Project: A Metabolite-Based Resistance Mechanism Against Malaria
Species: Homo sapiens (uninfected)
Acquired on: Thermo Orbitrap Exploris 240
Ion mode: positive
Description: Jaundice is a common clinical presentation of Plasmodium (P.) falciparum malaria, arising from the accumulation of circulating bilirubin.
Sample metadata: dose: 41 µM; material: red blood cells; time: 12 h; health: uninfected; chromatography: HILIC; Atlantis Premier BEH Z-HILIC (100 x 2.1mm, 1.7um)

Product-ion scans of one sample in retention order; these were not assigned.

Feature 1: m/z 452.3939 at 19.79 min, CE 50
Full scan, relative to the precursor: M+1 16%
89.0596	100
59.3399	63
57.8728	57
160.5241	56
190.4590	56
251.4405	54
134.1835	52

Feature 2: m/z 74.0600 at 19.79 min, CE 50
46.0651	100
74.0600	5

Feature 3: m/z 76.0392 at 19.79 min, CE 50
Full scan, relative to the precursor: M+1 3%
76.0393	100
66.6408	61

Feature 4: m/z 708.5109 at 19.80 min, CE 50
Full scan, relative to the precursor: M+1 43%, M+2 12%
495.2650	100
327.0775	91
551.3286	90
439.2033	71
383.1414	62
607.3925	43
251.0477	16
343.1205	8
147.1164	7

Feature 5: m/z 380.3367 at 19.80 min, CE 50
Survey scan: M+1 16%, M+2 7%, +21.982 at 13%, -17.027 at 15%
148.1653	100
69.2860	93
60.0062	92
109.4754	91
52.8333	88
52.9296	84

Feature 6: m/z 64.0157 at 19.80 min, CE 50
43.9666	100
46.5731	100
46.0701	87

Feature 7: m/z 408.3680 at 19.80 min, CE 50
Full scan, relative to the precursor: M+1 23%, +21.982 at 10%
62.4419	100
56.4972	97
240.4846	95
96.7016	84

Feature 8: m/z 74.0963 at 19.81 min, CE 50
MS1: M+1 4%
74.0964	100
46.0651	11

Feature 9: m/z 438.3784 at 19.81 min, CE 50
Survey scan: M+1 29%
89.0596	100
87.0640	54
207.0495	51
245.6516	50
83.5033	48

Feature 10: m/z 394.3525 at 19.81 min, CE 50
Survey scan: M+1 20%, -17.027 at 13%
182.7359	100
53.3862	86
50.3707	85
51.0580	79
336.0073	73
98.2167	72
80.6930	71
77.3958	71
97.2432	67
84.9469	67

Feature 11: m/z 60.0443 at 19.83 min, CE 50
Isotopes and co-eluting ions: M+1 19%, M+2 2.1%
60.0443	100
43.0178	35

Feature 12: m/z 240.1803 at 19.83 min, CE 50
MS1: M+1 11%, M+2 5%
117.2431	100
50.9896	85
66.1713	76
61.6667	75
87.1132	65
